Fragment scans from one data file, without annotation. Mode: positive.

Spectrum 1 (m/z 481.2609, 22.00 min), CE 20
53.9434:14 64.9874:23 71.9028:17 89.0599:27 397.0562:43 408.8089:24 413.0293:65 424.4845:23 435.0032:40 454.8886:25 457.8184:24 481.2632:999

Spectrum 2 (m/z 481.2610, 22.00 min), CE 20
87.0446:23 100.8616:24 171.8437:19 288.8050:24 302.6861:23 312.1348:20 336.2794:23 350.8918:35 435.1656:25 435.8667:23 477.9534:27 481.2632:999

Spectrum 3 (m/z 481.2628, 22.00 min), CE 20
78.0174:15 122.0914:15 173.9174:17 223.8665:26 240.2547:13 282.9055:37 329.6990:26 350.8937:44 398.0520:18 412.8627:28 435.1744:19 440.1279:28 461.7183:27 481.2633:999

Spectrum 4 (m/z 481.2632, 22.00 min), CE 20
67.8822:30 78.9011:32 87.0375:28 89.1074:19 102.0362:29 142.9414:31 146.9412:29 153.8450:17 208.1177:30 244.8650:24 290.2943:30 301.8771:36 305.0266:34 329.8062:21 469.4863:32 481.2634:999

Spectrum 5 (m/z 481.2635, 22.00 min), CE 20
106.0413:24 140.0840:26 176.9395:21 220.9703:27 262.8863:26 349.9083:13 391.8309:25 444.4414:26 444.5288:28 481.2632:999

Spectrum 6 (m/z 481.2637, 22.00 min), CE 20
69.0144:31 85.0238:17 120.1063:34 125.9130:22 184.0485:34 224.8925:31 241.2928:32 300.1426:30 308.0388:17 331.7690:32 362.7561:30 439.1644:33 458.1367:68 481.2633:999

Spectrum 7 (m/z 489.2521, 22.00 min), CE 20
60.9069:36 78.0749:29 104.0967:38 156.9544:20 158.9568:37 163.0267:33 313.2167:999 327.9088:42 338.7584:40 371.3523:20 373.1050:36 489.2493:503

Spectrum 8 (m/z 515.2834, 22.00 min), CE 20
51.9465:18 138.8945:16 142.0161:18 149.1792:38 185.9908:31 195.0012:22 280.2146:34 293.2295:33 306.9091:32 339.1937:37 339.2508:999 339.2882:78 357.0999:33 358.3266:31 414.2933:30 426.4054:30 435.2309:31 476.8465:29

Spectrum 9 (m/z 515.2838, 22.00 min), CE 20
90.1111:13 130.1689:17 161.0971:17 174.8713:15 182.2364:19 185.9745:19 189.0793:12 220.9350:20 279.2326:24 286.7750:17 298.1057:17 336.2726:18 339.2512:999 339.2881:33 357.2486:33 362.8865:34 443.6823:19 490.6938:20 499.4095:17 502.7805:18 515.2826:329

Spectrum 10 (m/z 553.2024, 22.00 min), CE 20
53.9848:27 130.0265:28 132.0149:29 178.2249:56 190.8426:23 206.2383:25 221.0016:29 259.1948:29 377.1700:671 395.2084:31 442.4843:27 449.5143:31 464.2348:51 489.0190:28 553.1971:999

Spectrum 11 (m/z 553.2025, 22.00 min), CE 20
61.0733:18 141.1094:35 150.8180:19 221.0038:40 277.0148:34 307.2433:33 373.1591:30 373.7200:34 377.1698:626 377.1972:57 395.2084:50 464.2367:45 553.1953:999

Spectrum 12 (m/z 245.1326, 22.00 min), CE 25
84.9597:34 117.0850:69 155.0029:56 160.0122:34 172.0059:25 173.0135:999 173.9972:51 176.0010:32 183.0089:26 185.0315:40 192.0077:67 196.0294:112 200.0002:41 203.0417:33 203.9618:39 204.0077:39 207.0162:39 209.0116:51 221.9724:25 222.0179:54 227.1219:194 245.1326:605

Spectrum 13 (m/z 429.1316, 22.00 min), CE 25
87.0419:16 89.0576:33 103.0371:34 131.0682:10 133.0841:35 142.9368:999 165.0890:14 309.1816:12 359.0277:17 365.1270:16 387.1824:30 387.2141:24 388.1452:12 389.0637:213 389.1834:21 389.2288:31 429.1314:46

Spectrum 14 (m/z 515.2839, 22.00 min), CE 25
96.8703:12 105.0004:23 203.7628:13 224.1821:20 281.1416:20 332.8317:20 339.2278:33 339.2515:999 342.8591:20 357.2497:41 412.4929:23 421.2152:20 435.8070:27 515.2869:51

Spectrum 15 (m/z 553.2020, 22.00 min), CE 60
62.9817:180 80.9479:97 93.9423:42 104.9923:122 116.9922:83 118.9718:51 132.9872:95 178.2007:49 178.2283:106 206.8633:40 290.1248:58 299.9514:43 309.1830:48 311.2841:47 331.1645:999 333.1776:47 377.1700:138 425.3200:48 459.1729:41 469.0114:41 537.3972:47 550.6044:48

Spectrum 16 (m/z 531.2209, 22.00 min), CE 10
530.3686:18 531.2196:999 531.3700:29

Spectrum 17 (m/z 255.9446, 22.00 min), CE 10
89.0598:31 106.9747:14 122.0576:41 132.8668:12 133.0859:31 167.0850:14 173.9997:21 192.0101:98 210.0211:21 214.9178:641 215.0082:43 215.0258:46 232.9283:999 233.0186:30 234.8280:14 237.2217:13 239.1490:627 250.9388:210 255.9444:120

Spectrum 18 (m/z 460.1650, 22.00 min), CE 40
146.1744:59 178.2253:96 197.0484:113 204.1716:52 215.0594:131 253.0381:64 258.0413:160 271.0485:68 273.0807:175 278.0763:51 278.3272:56 279.8666:55 291.0909:500 309.0679:60 309.1014:999 327.1119:348 332.1165:95 339.1122:82 345.1226:84 367.0823:50 367.1068:57 424.2850:57

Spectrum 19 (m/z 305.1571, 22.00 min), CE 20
305.1573:999

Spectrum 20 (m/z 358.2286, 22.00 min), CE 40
56.9648:18 81.0699:25 84.9598:45 90.9433:9 95.0856:23 102.9701:18 133.1593:17 176.9393:19 194.0323:12 204.9334:17 229.0326:19 249.0644:18 249.0790:17 250.2285:18 303.1964:17 317.1794:514 335.1898:233 342.1969:28 343.2057:25 348.8242:19 353.2007:19 358.2284:999

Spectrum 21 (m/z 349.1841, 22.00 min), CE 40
56.9649:15 80.9479:32 82.9449:16 84.9598:22 85.9841:12 90.9768:11 129.1013:13 152.0262:14 166.0892:13 206.9294:25 221.1157:11 225.9813:14 227.8218:12 239.8692:12 256.8954:14 271.9539:12 282.2621:12 292.1452:11 295.8743:12 303.1120:14 331.1554:13 349.1840:999

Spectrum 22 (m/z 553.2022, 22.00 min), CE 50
62.9817:110 80.9478:79 90.9765:30 104.9921:115 116.9922:88 118.9715:37 127.0421:30 132.9872:33 178.9330:29 221.0031:128 290.1245:39 313.2068:30 331.1645:999 333.1817:41 346.8922:30 355.7245:33 359.1584:37 359.1895:35 377.1704:612 377.1974:107 390.0500:29 395.2097:36

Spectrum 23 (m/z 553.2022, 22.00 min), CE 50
56.0776:28 62.9817:76 80.9477:61 104.9924:110 116.9921:91 131.0317:30 132.9869:28 144.9870:27 160.9819:34 162.9975:27 221.0032:102 228.9984:40 290.1252:43 307.6830:28 330.0915:27 331.1646:999 333.1795:38 377.1705:581 377.1979:104 387.1556:32 417.1628:30 507.1992:43

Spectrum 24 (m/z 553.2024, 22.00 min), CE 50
51.9624:37 62.9817:90 68.0024:38 77.8970:40 80.9477:72 104.9922:81 116.9921:84 118.9714:40 161.9671:37 177.1849:39 221.0034:170 279.9989:41 290.1244:52 313.3371:37 331.1646:999 333.1783:45 359.1602:39 377.1701:579 377.1972:137 395.2080:62 407.7790:36 504.1963:34

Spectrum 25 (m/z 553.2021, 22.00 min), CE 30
68.9100:13 80.9478:23 173.0782:11 178.2274:22 178.9859:10 196.9880:12 197.8433:11 221.0035:100 228.9988:12 288.2046:18 303.1053:11 331.1641:44 377.1700:999 377.1960:44 395.0652:12 395.2083:103 408.9031:10 426.3122:12 434.8877:12 495.7250:11 507.1983:43 553.1978:183

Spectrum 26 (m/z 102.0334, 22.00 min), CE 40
56.9652:59 61.0400:999 79.0179:25 88.0230:11

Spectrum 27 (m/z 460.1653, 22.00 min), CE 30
114.0181:38 178.2270:106 239.8241:39 281.1058:52 289.0798:38 291.0905:181 309.0653:71 309.1012:999 327.1120:645 332.1173:52 339.1118:49 344.1581:38 345.1227:116 349.0967:62 350.1288:72 383.1174:39 393.4556:38 401.1279:151 419.0295:46 419.1382:331 437.1485:106 448.7805:38

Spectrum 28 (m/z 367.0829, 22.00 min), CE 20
200.0246:24 234.0452:65 236.0609:145 244.0144:119 262.0249:42 263.0958:48 280.0507:173 281.1063:207 282.0666:314 284.0458:18 298.0614:24 299.1171:58 300.0770:999 314.0929:19 318.0876:237 321.1224:160 323.0932:201 323.1269:39 325.0964:31 336.0983:45 341.1035:57 343.1070:20

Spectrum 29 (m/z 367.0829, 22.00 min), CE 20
90.9767:17 200.0244:22 226.0034:20 228.0193:20 234.0453:72 236.0611:145 244.0143:115 262.0249:37 263.0957:14 280.0508:174 281.1064:81 282.0666:339 284.0461:21 298.0611:23 300.0770:999 318.0877:222 321.1225:198 323.0932:202 323.1278:16 336.0981:36 341.1036:52 367.0831:22

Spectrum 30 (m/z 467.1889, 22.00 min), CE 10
466.2955:43 466.4002:23 466.4359:13 467.1555:7 467.1889:999 467.2228:46 467.2624:83 467.2996:58

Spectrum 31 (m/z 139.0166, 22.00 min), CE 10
56.9651:999 57.0451:32 81.0447:11 97.9909:62 98.0708:26 98.9837:61 111.0546:30 113.9629:27 116.0011:18 116.9711:30 121.0276:62 121.0388:18 122.0309:43 122.0592:26

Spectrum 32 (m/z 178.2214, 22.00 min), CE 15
72.9609:38 88.0215:129 89.0595:15 90.9715:19 109.9691:76 113.9635:17 114.0370:117 114.9715:17 127.9797:146 132.1016:15 134.9613:17 136.9251:361 137.9227:163 137.9642:298 153.9369:16 154.9356:999 154.9708:20 154.9900:14 155.9333:274 155.9747:483 167.9138:25 172.9459:53

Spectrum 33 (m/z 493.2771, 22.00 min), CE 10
317.2102:13 493.2771:999

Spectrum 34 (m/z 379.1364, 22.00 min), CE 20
136.0475:16 379.1362:999

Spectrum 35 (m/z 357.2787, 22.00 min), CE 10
161.1316:9 175.1475:5 195.1373:6 215.1789:5 221.1534:5 247.1690:7 275.2003:8 275.8873:7 278.1749:7 287.8849:8 288.9214:7 293.8979:30 315.8801:10 317.1785:58 333.8529:7 335.1154:6 335.1891:43 339.2690:15 357.2789:999

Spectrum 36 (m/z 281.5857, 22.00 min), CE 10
61.0400:30 73.0285:23 85.0283:105 113.0227:43 115.9634:29 131.0330:35 141.0171:35 155.9730:28 156.9894:25 157.9734:22 159.0275:66 161.1312:999 162.1344:185 174.9675:95 176.9677:312 219.0660:39 220.0468:69 229.9729:22 231.9729:22 250.9677:135 260.0922:162 273.9835:22

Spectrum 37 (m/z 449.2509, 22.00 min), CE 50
69.0694:94 81.0694:82 86.0960:149 96.9892:290 105.0693:87 112.0751:86 123.0436:163 126.0284:657 147.0435:100 152.1064:125 161.0592:159 169.0467:281 171.0438:81 185.0416:311 189.0543:999 274.1435:246 307.1146:161 347.1467:257 373.2349:92 431.2402:839 432.2442:136 449.2506:137

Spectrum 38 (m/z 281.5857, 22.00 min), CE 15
61.0400:28 85.0283:69 113.0227:28 115.9634:28 139.9868:19 141.0171:29 150.0762:19 155.9730:28 157.9733:20 159.0277:59 161.1312:999 162.1345:168 174.9674:107 176.9678:308 211.0417:19 219.0662:28 220.0467:58 229.9728:30 231.9731:23 248.9671:25 250.9676:127 260.0922:127

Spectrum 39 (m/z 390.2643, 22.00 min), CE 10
178.2272:14 373.2338:33 390.2643:999

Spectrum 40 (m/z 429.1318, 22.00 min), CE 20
142.9375:999 251.1782:10 309.1820:18 389.0633:30 429.1318:125

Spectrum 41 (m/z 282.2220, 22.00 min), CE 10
247.0024:10 259.0142:7 282.2218:999

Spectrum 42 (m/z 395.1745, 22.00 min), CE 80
56.9649:999 70.9804:12 74.9754:16 84.9599:11 98.9757:41 100.9912:64 106.0651:19 116.9861:32 119.0017:166 134.0965:64 135.0997:12 137.0123:71 142.0174:21 143.0015:18 161.0122:21 163.0279:20 178.2259:11

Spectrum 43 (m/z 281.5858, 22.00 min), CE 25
61.0399:28 85.0283:81 105.0694:19 113.0228:38 113.9631:24 115.9635:38 119.0848:35 131.0330:18 141.0171:21 148.9731:20 150.0763:20 155.9732:42 157.9734:30 159.0276:25 161.1312:999 162.1345:196 174.9675:122 176.9678:349 219.0660:51 237.0766:19 250.9675:61 260.0923:86

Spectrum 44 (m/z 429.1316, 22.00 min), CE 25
126.0212:18 142.9382:999 309.1830:11 429.1323:25

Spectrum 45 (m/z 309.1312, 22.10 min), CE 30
80.9478:54 84.9596:51 90.9765:67 109.1018:31 111.0229:18 113.9167:29 166.0016:31 173.0787:33 189.0437:44 207.0542:40 229.0358:37 252.9111:35 255.1259:29 257.8766:39 268.9229:33 273.0386:31 280.9053:28 280.9772:37 294.1614:57 300.1972:29 309.1308:999

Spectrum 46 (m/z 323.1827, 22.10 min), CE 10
163.0362:9 282.1852:5 282.9049:10 287.2006:10 294.8947:9 300.0616:5 305.1745:10 305.2106:15 305.2473:13 323.1830:999

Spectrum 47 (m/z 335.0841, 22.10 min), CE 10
149.0229:10 223.0956:6 270.8697:17 288.8795:9 288.9680:18 293.8846:20 306.9784:6 311.8947:17 317.2099:8 335.0840:999

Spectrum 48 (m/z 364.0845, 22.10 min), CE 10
131.0427:21 210.0750:22 278.8924:36 281.0462:31 297.0783:505 300.0770:56 307.0050:19 318.0877:33 320.0944:316 322.9307:21 323.0939:145 323.1276:34 338.1045:199 340.9371:140 341.0675:76 341.1035:195 341.9369:26 359.0787:64 359.1745:23 361.1209:179 364.0841:999

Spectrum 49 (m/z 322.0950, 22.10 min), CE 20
174.9902:32 182.9953:238 185.0109:430 197.0110:26 199.0265:43 201.0059:329 203.0215:555 211.0014:300 211.0262:32 213.0058:41 213.0172:26 224.0219:67 225.0058:78 226.0374:87 229.0007:41 237.0575:39 239.0216:37 243.0165:52 257.0321:48 281.0684:999 299.0790:313 322.0946:78

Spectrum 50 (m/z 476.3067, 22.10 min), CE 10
51.0681:96 72.8990:54 88.0454:64 135.8287:55 175.1741:83 178.2268:145 208.0137:259 240.0699:107 299.1965:91 309.6782:98 325.2975:91 347.7629:92 359.7061:88 359.8443:95 407.7336:81 414.8405:80 427.6659:109 430.0538:53 448.8799:101 459.2794:852 476.3060:999

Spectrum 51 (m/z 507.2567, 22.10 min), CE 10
114.0656:20 313.2157:41 331.2264:77 442.1292:16 443.1272:7 443.1395:22 465.1434:20 466.1513:67 484.1689:17 485.1531:27 507.2565:999

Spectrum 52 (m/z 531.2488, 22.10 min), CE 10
107.0234:17 115.9043:17 191.1964:12 218.9391:21 227.0022:13 300.7345:19 311.1803:16 368.7606:18 420.1653:19 511.7904:22 531.2552:999

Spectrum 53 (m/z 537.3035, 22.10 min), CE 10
114.0656:10 343.1900:6 361.2005:12 497.1179:12 537.3037:999

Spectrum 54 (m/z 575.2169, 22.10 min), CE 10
58.9338:30 203.1661:19 209.8392:34 257.9854:33 407.7742:36 412.1241:33 427.2351:35 487.2303:33 531.2259:171 563.3088:35 567.2774:31 575.2171:999

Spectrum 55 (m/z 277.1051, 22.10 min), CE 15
80.9478:70 94.1050:26 112.0313:27 149.0230:30 163.8169:27 198.0056:26 198.0550:37 212.9778:109 213.1638:31 219.9998:26 230.8815:75 231.1376:47 231.1737:43 231.7595:27 233.0700:36 236.0285:37 248.9392:41 253.8799:35 254.0003:53 259.1329:65 259.1691:30 277.1057:999

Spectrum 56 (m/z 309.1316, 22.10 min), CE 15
61.9701:11 80.9476:19 90.9765:21 137.1121:7 144.0669:10 173.0784:12 174.1992:7 181.1925:7 183.8300:11 244.8635:11 263.0953:24 267.9520:11 272.9973:13 277.9250:12 280.9772:13 281.1059:92 285.8723:11 289.0915:11 291.0067:15 291.1956:18 299.1164:16 309.1310:999

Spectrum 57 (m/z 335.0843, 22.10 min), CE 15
66.9469:14 71.9966:13 118.8459:13 149.0231:44 207.0157:13 212.8369:14 267.0576:16 270.8694:49 271.8674:20 273.0438:14 279.2771:14 288.8793:25 288.9683:154 289.1906:25 293.8440:14 293.9292:14 294.0026:14 306.9783:89 311.8951:14 315.0059:19 317.2110:15 335.0842:999

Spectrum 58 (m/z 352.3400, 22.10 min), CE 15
52.0711:20 75.0262:40 90.9767:41 93.0368:81 93.0698:38 107.1146:36 114.0663:75 138.1232:41 156.8498:31 232.9281:94 257.7651:38 306.9062:83 310.8459:41 311.0953:44 311.1889:60 311.3138:44 329.1059:50 329.2007:77 329.3242:999 329.9211:71 346.8632:39 352.3404:734

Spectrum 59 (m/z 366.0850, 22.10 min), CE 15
90.9764:49 171.1379:27 202.0383:38 203.0211:68 220.0488:33 220.9344:88 228.9983:62 229.9961:122 230.9929:28 281.0682:328 281.1056:31 284.0453:37 296.9508:28 297.9831:58 299.0787:999 299.1159:43 306.9792:42 322.0944:349 322.1319:50 342.9352:129 342.9557:69 343.1061:40

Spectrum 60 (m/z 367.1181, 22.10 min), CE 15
80.9478:99 90.9766:128 107.9667:76 220.9344:377 228.9978:157 230.9933:145 263.0955:293 281.1062:793 282.0684:212 299.1159:123 300.0770:691 304.1229:65 318.0875:205 323.0937:355 323.1277:999 325.0955:196 325.9226:113 341.1035:99 341.1387:136 343.1066:137 347.0779:62 367.1156:469

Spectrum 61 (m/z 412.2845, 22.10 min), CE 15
51.9868:41 163.8168:41 201.8618:75 238.1424:77 258.2370:71 292.8361:44 319.2424:206 320.9492:73 337.2513:323 351.9197:69 368.1816:130 371.1376:102 386.1909:295 388.9739:87 393.0692:90 394.1600:212 400.4543:74 412.2832:999

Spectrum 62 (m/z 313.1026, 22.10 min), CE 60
56.9647:209 62.9817:83 84.9598:999 91.0543:225 102.9702:185 120.9805:98 125.9861:127 164.9154:85 165.0056:52 167.0127:68 176.9382:59 182.9264:268 192.9104:173 194.9495:63 205.9419:144 210.9217:243 218.9046:52 228.9581:52 233.9368:115 246.1130:51 250.0730:53 262.0515:51

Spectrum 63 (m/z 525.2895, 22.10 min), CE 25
94.9644:7 95.0794:8 105.0641:8 140.9590:8 159.8043:8 162.0157:8 170.0602:36 180.9675:9 215.0371:9 217.0248:7 230.1083:10 263.1403:14 279.1851:7 295.8074:8 351.9516:8 399.0099:7 425.2200:8 498.2897:8 520.0319:8 525.2894:999

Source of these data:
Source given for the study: Homo sapiens
Title: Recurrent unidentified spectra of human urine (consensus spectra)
